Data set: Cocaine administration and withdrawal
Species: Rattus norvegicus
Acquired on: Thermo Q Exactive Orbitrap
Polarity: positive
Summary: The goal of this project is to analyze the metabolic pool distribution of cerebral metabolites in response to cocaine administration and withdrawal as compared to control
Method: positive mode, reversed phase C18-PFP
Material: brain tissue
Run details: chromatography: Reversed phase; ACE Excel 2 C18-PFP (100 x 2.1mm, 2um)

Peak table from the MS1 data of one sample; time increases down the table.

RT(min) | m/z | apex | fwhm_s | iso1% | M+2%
4.83 | 155.1 | 5.5e4 | 65 | - | -
4.83 | 242.2 | 5.4e4 | 3 | - | -
4.85 | 348.3 | 8.9e4 | 2 | - | -
4.85 | 86.7 | 8.2e4 | 3 | - | -
4.85 | 219.0 | 5.4e4 | 3 | - | -
4.85 | 937.6 | 4.6e4 | 3 | - | -
4.86 | 449.2 | 4.9e4 | 3 | - | -
4.86 | 284.1 | 4.6e4 | 3 | - | -
4.86 | 479.3 | 4.5e4 | 3 | 50 | -
4.86 | 214.2 | 4.1e4 | 7 | - | -
4.87 | 206.2 | 6.6e4 | 12 | - | -
4.88 | 172.3 | 5.3e4 | 3 | - | -
4.89 | 230.1 | 5.0e4 | 3 | - | -
4.89 | 213.1 | 4.2e4 | 11 | - | -
4.90 | 183.2 | 8.1e4 | 4 | - | -
4.90 | 327.1 | 6.5e4 | 2 | - | -
4.90 | 329.1 | 6.4e4 | 3 | - | -
4.90 | 348.1 | 4.5e4 | 2 | - | -
4.90 | 293.5 | 8.2e4 | 2 | - | -
4.90 | 329.3 | 7.9e4 | 4 | - | -
4.90 | 345.9 | 6.5e4 | 2 | - | -
4.90 | 310.3 | 4.6e4 | 5 | - | -
4.91 | 253.1 | 1.1e5 | 3 | - | -
4.91 | 263.0 | 8.1e4 | 3 | - | -
4.91 | 374.4 | 6.1e4 | 6 | - | -
4.91 | 414.2 | 5.7e4 | 2 | - | -
4.91 | 376.1 | 5.3e4 | 5 | - | -
4.91 | 344.1 | 4.8e4 | 4 | - | -
4.92 | 375.0 | 6.4e4 | 3 | - | -
4.92 | 354.2 | 4.7e4 | 3 | - | -
4.93 | 270.1 | 1.0e5 | 2 | - | -
4.93 | 415.3 | 1.2e5 | 2 | 44 | -
4.93 | 244.1 | 8.5e4 | 2 | - | -
4.93 | 249.2 | 4.8e4 | 6 | - | -
4.95 | 505.7 | 6.9e4 | 3 | - | -
4.95 | 272.2 | 7.8e4 | 2 | - | -
4.95 | 268.3 | 5.5e4 | 12 | - | -
4.95 | 505.4 | 4.8e4 | 5 | - | -
4.95 | 500.3 | 3.9e4 | 3 | - | -
4.97 | 165.0 | 1.6e5 | 30 | - | -
